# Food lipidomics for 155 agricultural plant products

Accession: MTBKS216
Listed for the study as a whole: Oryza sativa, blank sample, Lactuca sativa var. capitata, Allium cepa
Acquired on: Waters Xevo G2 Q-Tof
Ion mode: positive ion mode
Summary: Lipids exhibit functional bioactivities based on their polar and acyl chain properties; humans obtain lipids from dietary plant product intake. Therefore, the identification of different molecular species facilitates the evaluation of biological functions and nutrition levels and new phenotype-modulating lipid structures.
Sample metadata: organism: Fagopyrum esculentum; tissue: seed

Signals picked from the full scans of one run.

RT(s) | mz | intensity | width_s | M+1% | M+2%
110 | 274.169 | 1.0e3 | 2 | - | -
110 | 269.176 | 9.2e2 | 2 | - | -
111 | 197.156 | 1.1e3 | 2 | - | -
111 | 271.156 | 9.0e2 | 10 | - | -
111 | 197.115 | 9.0e2 | 3 | - | -
111 | 304.174 | 7.2e2 | 5 | - | -
111 | 127.078 | 6.7e2 | 5 | - | -
111 | 204.124 | 6.0e2 | 2 | - | -
111 | 241.143 | 9.9e2 | 5 | - | -
111 | 225.108 | 8.7e2 | 2 | - | -
111 | 391.284 | 9.5e2 | 9 | - | -
111 | 199.171 | 9.1e2 | 6 | - | -
111 | 420.324 | 8.0e2 | 6 | - | -
111 | 246.175 | 7.1e2 | 3 | - | -
111 | 487.298 | 1.6e3 | 4 | - | -
111 | 438.383 | 8.8e2 | 5 | - | -
111 | 253.179 | 8.3e2 | 7 | - | -
111 | 272.154 | 6.3e2 | 4 | - | -
112 | 155.107 | 1.6e3 | 27 | - | -
112 | 487.292 | 1.6e3 | 4 | - | -
112 | 181.125 | 7.1e2 | 8 | - | -
112 | 215.164 | 6.3e2 | 9 | - | -
112 | 244.194 | 6.3e2 | 2 | - | -
112 | 258.133 | 6.1e2 | 7 | - | -
112 | 223.134 | 5.9e2 | 2 | - | -
112 | 269.166 | 5.9e2 | 2 | - | -
112 | 274.161 | 8.8e2 | 2 | - | -
112 | 253.146 | 7.8e2 | 6 | - | -
112 | 283.154 | 5.9e2 | 14 | - | -
113 | 288.183 | 9.9e2 | 2 | - | -
113 | 169.126 | 9.6e2 | 7 | - | -
113 | 139.075 | 8.9e2 | 4 | - | -
113 | 257.209 | 8.0e2 | 7 | - | -
113 | 518.327 | 7.8e2 | 4 | - | -
113 | 246.138 | 6.0e2 | 2 | - | -
113 | 239.202 | 7.6e2 | 5 | - | -
114 | 288.178 | 1.2e3 | 4 | - | -
114 | 245.135 | 7.2e2 | 5 | - | -
115 | 228.197 | 1.7e3 | 15 | - | -
115 | 229.145 | 1.3e3 | 4 | - | -
115 | 171.100 | 9.1e2 | 5 | - | -
115 | 269.174 | 7.8e2 | 5 | - | -
115 | 211.095 | 7.7e2 | 4 | - | -
115 | 267.116 | 6.4e2 | 5 | - | -
115 | 255.117 | 6.2e2 | 6 | - | -
115 | 199.135 | 5.8e2 | 7 | - | -
116 | 151.096 | 1.4e3 | 6 | - | -
116 | 239.129 | 7.5e2 | 5 | - | -
116 | 228.132 | 6.2e2 | 5 | - | -
116 | 534.363 | 5.9e2 | 4 | - | -
116 | 301.146 | 7.6e2 | 4 | - | -
116 | 227.200 | 7.6e2 | 6 | - | -
116 | 141.090 | 6.9e2 | 4 | - | -
117 | 454.292 | 1.8e3 | 3 | - | -
117 | 274.165 | 1.0e3 | 8 | - | -
117 | 225.113 | 8.9e2 | 8 | - | -
117 | 255.231 | 7.2e2 | 11 | - | -
117 | 271.224 | 7.2e2 | 5 | - | -
117 | 218.142 | 7.1e2 | 6 | - | -
117 | 165.090 | 7.1e2 | 7 | - | -
117 | 243.157 | 6.7e2 | 8 | - | -
117 | 183.133 | 6.0e2 | 8 | - | -
118 | 293.250 | 1.2e3 | 2 | - | -
118 | 283.148 | 1.0e3 | 10 | - | -
118 | 255.156 | 8.9e2 | 5 | - | -
118 | 267.146 | 8.4e2 | 6 | - | -
118 | 288.189 | 6.3e2 | 7 | - | -
118 | 167.107 | 1.2e3 | 17 | - | -
118 | 209.115 | 9.3e2 | 8 | - | -
118 | 139.048 | 8.8e2 | 12 | - | -
118 | 237.147 | 6.1e2 | 6 | - | -
119 | 245.144 | 1.1e3 | 5 | - | -
119 | 195.140 | 7.6e2 | 8 | - | -
119 | 223.099 | 6.9e2 | 3 | - | -
119 | 185.084 | 6.4e2 | 3 | - | -
119 | 225.151 | 6.6e2 | 3 | - | -
119 | 127.076 | 6.1e2 | 11 | - | -
120 | 599.387 | 7.2e2 | 8 | - | -
120 | 407.274 | 6.5e2 | 7 | - | -
120 | 193.124 | 6.2e2 | 5 | - | -
120 | 141.092 | 1.1e3 | 11 | - | -
120 | 205.083 | 1.1e3 | 5 | - | -
120 | 253.141 | 9.1e2 | 12 | - | -
120 | 119.090 | 7.6e2 | 12 | - | -
120 | 599.407 | 6.9e2 | 5 | - | -
121 | 391.278 | 1.2e3 | 4 | - | -
121 | 336.319 | 9.0e2 | 5 | - | -
121 | 260.151 | 1.5e3 | 21 | - | -
121 | 560.313 | 1.1e3 | 3 | - | -
121 | 220.154 | 5.8e2 | 4 | - | -
122 | 526.440 | 7.9e2 | 5 | - | -
122 | 243.121 | 7.7e2 | 12 | - | -
122 | 215.131 | 7.0e2 | 11 | - | -
122 | 262.169 | 6.5e2 | 4 | - | -
122 | 269.174 | 6.4e2 | 6 | - | -
122 | 375.251 | 1.3e3 | 4 | - | -
122 | 260.147 | 1.2e3 | 7 | - | -
122 | 111.084 | 6.8e2 | 5 | - | -
122 | 273.167 | 6.0e2 | 8 | - | -
122 | 237.147 | 5.9e2 | 5 | - | -
123 | 603.336 | 1.7e3 | 8 | 38 | -
123 | 129.104 | 1.0e3 | 13 | - | -
123 | 598.378 | 1.8e3 | 8 | - | -
123 | 267.157 | 1.1e3 | 7 | - | -
123 | 267.121 | 9.9e2 | 3 | - | -
123 | 223.138 | 9.7e2 | 3 | - | -
123 | 187.097 | 7.8e2 | 11 | - | -
123 | 438.378 | 7.2e2 | 10 | - | -
124 | 288.182 | 1.1e3 | 3 | - | -
124 | 130.160 | 8.2e2 | 6 | - | -
124 | 241.142 | 6.9e2 | 5 | - | -
124 | 139.075 | 6.5e2 | 4 | - | -
124 | 139.111 | 6.1e2 | 4 | - | -
125 | 502.286 | 1.2e3 | 4 | - | -
125 | 242.211 | 1.1e3 | 3 | - | -
125 | 141.094 | 1.0e3 | 3 | - | -
125 | 201.113 | 9.2e2 | 25 | - | -
125 | 115.077 | 7.4e2 | 14 | - | -
125 | 321.240 | 1.8e3 | 4 | - | -
125 | 188.967 | 1.3e3 | 3 | - | -
125 | 251.183 | 8.5e2 | 15 | - | -
125 | 305.246 | 6.1e2 | 5 | - | -
126 | 275.258 | 8.9e2 | 7 | - | -
126 | 255.194 | 6.8e2 | 7 | - | -
126 | 199.170 | 8.8e2 | 7 | - | -
126 | 197.153 | 7.6e2 | 4 | - | -
126 | 211.169 | 6.0e2 | 9 | - | -
127 | 229.142 | 1.3e3 | 13 | - | -
127 | 195.136 | 1.2e3 | 10 | - | -
127 | 253.183 | 6.6e2 | 11 | - | -
127 | 271.153 | 6.2e2 | 5 | - | -
127 | 251.129 | 6.2e2 | 4 | - | -
127 | 129.106 | 1.1e3 | 4 | - | -
127 | 211.096 | 1.1e3 | 7 | - | -
127 | 227.200 | 8.3e2 | 11 | - | -
127 | 225.149 | 8.0e2 | 17 | - | -
127 | 257.140 | 7.7e2 | 10 | - | -
128 | 412.384 | 1.1e3 | 8 | - | -
128 | 354.334 | 1.1e3 | 5 | - | -
128 | 270.249 | 9.5e2 | 5 | - | -
128 | 532.342 | 7.8e2 | 3 | - | -
128 | 134.118 | 6.1e2 | 11 | - | -
129 | 156.112 | 8.6e2 | 5 | - | -
129 | 645.325 | 8.3e2 | 4 | - | -
129 | 258.131 | 6.3e2 | 7 | - | -
129 | 193.124 | 6.1e2 | 6 | - | -
131 | 184.074 | 1.0e3 | 4 | - | -
131 | 255.232 | 8.2e2 | 6 | - | -
131 | 214.179 | 6.7e2 | 5 | - | -
131 | 187.091 | 6.0e2 | 5 | - | -
132 | 225.113 | 1.0e3 | 13 | - | -
132 | 269.250 | 1.6e3 | 4 | - | -
132 | 512.338 | 1.3e3 | 3 | - | -
132 | 139.075 | 8.7e2 | 9 | - | -
132 | 309.202 | 6.0e2 | 6 | - | -
133 | 171.100 | 1.1e3 | 11 | - | -
133 | 241.143 | 9.7e2 | 5 | - | -
133 | 141.091 | 9.4e2 | 13 | - | -
133 | 179.070 | 7.7e2 | 6 | - | -
133 | 153.096 | 6.1e2 | 7 | - | -
133 | 155.103 | 1.3e3 | 4 | - | -
133 | 315.252 | 6.8e2 | 3 | - | -
134 | 213.113 | 1.3e3 | 18 | - | -
134 | 227.204 | 9.2e2 | 3 | - | -
134 | 193.120 | 8.3e2 | 4 | - | -
134 | 121.102 | 7.0e2 | 7 | - | -
134 | 213.154 | 6.9e2 | 11 | - | -
134 | 412.309 | 9.2e2 | 4 | - | -
134 | 163.134 | 8.9e2 | 4 | - | -
134 | 244.157 | 8.1e2 | 7 | - | -
134 | 246.174 | 6.7e2 | 10 | - | -
135 | 183.105 | 1.4e3 | 8 | - | -
135 | 253.178 | 8.9e2 | 11 | - | -
135 | 255.126 | 8.3e2 | 5 | - | -
135 | 227.131 | 1.9e3 | 5 | 26 | -
135 | 195.139 | 9.7e2 | 8 | - | -
135 | 262.166 | 9.5e2 | 5 | - | -
135 | 129.097 | 8.1e2 | 12 | - | -
136 | 157.089 | 1.0e3 | 14 | - | -
137 | 260.148 | 1.4e3 | 4 | - | -
137 | 318.196 | 7.2e2 | 4 | - | -
137 | 267.155 | 6.6e2 | 4 | - | -
137 | 255.160 | 1.1e3 | 13 | - | -
137 | 522.346 | 8.9e2 | 2 | - | -
137 | 193.144 | 6.5e2 | 7 | - | -
137 | 173.079 | 8.5e2 | 3 | - | -
137 | 211.095 | 7.8e2 | 4 | - | -
137 | 245.139 | 7.3e2 | 7 | - | -
137 | 373.314 | 6.5e2 | 2 | - | -
138 | 311.259 | 1.5e3 | 4 | - | -
138 | 205.081 | 1.3e3 | 2 | - | -
138 | 267.119 | 1.2e3 | 10 | - | -
138 | 199.169 | 7.1e2 | 5 | - | -
138 | 187.101 | 8.2e2 | 2 | - | -
138 | 405.267 | 6.7e2 | 10 | - | -
138 | 139.112 | 6.4e2 | 1 | - | -
138 | 271.187 | 5.9e2 | 3 | - | -
138 | 251.189 | 1.5e3 | 6 | - | -
138 | 185.080 | 1.1e3 | 10 | - | -
138 | 507.345 | 1.1e3 | 3 | 31 | -
